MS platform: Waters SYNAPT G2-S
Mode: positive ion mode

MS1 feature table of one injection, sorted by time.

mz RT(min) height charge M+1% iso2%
276.8842 4.68 1.9e2 - - -
246.8938 4.76 6.6e2 - - -
157.0845 4.76 4.5e2 - - -
210.9405 4.76 3.7e2 - - -
156.9685 4.76 2.2e2 - - -
132.9547 4.76 2.1e2 - - -
152.9794 4.76 2.0e2 - - -
782.5837 4.76 1.5e2 - - -
192.9301 4.82 7.5e2 - - -
230.8911 4.82 5.2e2 - - -
237.9347 4.82 5.1e2 - - -
197.9075 4.82 3.9e2 - - -
697.8460 4.82 3.1e2 - - -
317.8527 4.82 2.6e2 - - -
128.9514 4.82 2.3e2 - - -
154.9661 4.82 2.2e2 - - -
269.9113 4.87 1.7e3 - - -
196.9128 4.87 1.2e3 - - -
127.9792 4.87 3.6e2 - - -
140.9904 4.87 3.5e2 - - -
260.8870 4.87 2.7e2 - - -
168.9159 4.87 2.6e2 - - -
172.8652 4.87 1.9e2 - - -
149.9073 4.95 9.6e2 - - -
313.8809 4.95 3.5e2 - - -
375.8525 4.95 3.0e2 - - -
201.8645 4.95 2.4e2 - - -
215.8943 4.95 2.2e2 - - -
153.9188 4.95 2.1e2 - - -
226.9518 4.95 2.1e2 - - -
104.9549 4.95 2.1e2 - - -
150.9150 5.01 9.4e2 - - -
131.9511 5.01 8.7e2 - - -
301.0756 5.01 6.9e2 - - -
177.1276 5.01 6.1e2 - - -
177.9016 5.01 5.8e2 - - -
116.9755 5.01 5.3e2 - - -
215.8873 5.01 4.5e2 - - -
101.9625 5.01 4.2e2 - - -
234.9426 5.01 3.6e2 - - -
149.9275 5.01 3.6e2 - - -
119.9578 5.01 2.7e2 - - -
348.8872 5.01 2.6e2 - - -
245.8778 5.01 2.5e2 - - -
297.8777 5.01 1.9e2 - - -
329.8469 5.01 1.7e2 - - -
218.1064 5.01 1.6e2 - - -
142.9668 5.09 1.5e3 - - -
242.8919 5.09 7.1e2 - - -
266.9159 5.09 6.9e2 - - -
237.9370 5.09 6.1e2 - - -
357.8393 5.09 4.7e2 - - -
258.8873 5.09 4.2e2 - - -
308.8686 5.09 3.9e2 - - -
191.9318 5.15 9.8e2 - - -
307.8612 5.15 7.5e2 - - -
331.8849 5.15 4.2e2 - - -
149.9535 5.15 4.0e2 - - -
193.9495 5.15 3.1e2 - - -
285.8838 5.15 3.0e2 - - -
125.9737 5.15 2.8e2 - - -
140.9637 5.15 2.5e2 - - -
158.0966 5.15 2.5e2 - - -
172.8616 5.15 2.5e2 - - -
365.0998 5.15 2.0e2 - - -
161.0966 5.23 1.4e3 - - -
133.0654 5.23 6.7e2 - - -
102.9549 5.23 5.7e2 - - -
185.9281 5.23 5.4e2 - - -
806.5613 5.23 5.0e2 - - -
193.9339 5.23 4.7e2 - - -
104.1076 5.23 3.6e2 - - -
273.8902 5.23 3.5e2 - - -
152.0172 5.28 1.6e3 - - -
286.9211 5.28 1.5e3 - - -
270.9083 5.28 9.1e2 - - -
185.8860 5.28 4.6e2 - - -
292.8602 5.28 4.1e2 - - -
218.8667 5.28 4.1e2 - - -
116.9778 5.28 3.5e2 - - -
296.9054 5.28 3.3e2 - - -
199.9434 5.28 2.4e2 - - -
138.9719 5.28 2.4e2 - - -
274.8616 5.28 2.2e2 - - -
194.9441 5.28 2.0e2 - - -
202.8939 5.28 1.6e2 - - -
135.9924 5.34 7.4e2 - - -
242.8889 5.34 5.2e2 - - -
275.8889 5.34 4.6e2 - - -
217.8860 5.34 3.9e2 - - -
303.8819 5.34 2.9e2 - - -
804.5440 5.34 1.8e2 - - -
215.8901 5.42 5.6e2 - - -
262.8595 5.42 5.2e2 - - -
128.9717 5.42 4.3e2 - - -
131.9671 5.42 3.1e2 - - -
248.9046 5.42 3.0e2 - - -
210.9318 5.42 2.8e2 - - -
105.9632 5.42 2.6e2 - - -
361.1813 5.42 2.6e2 - - -
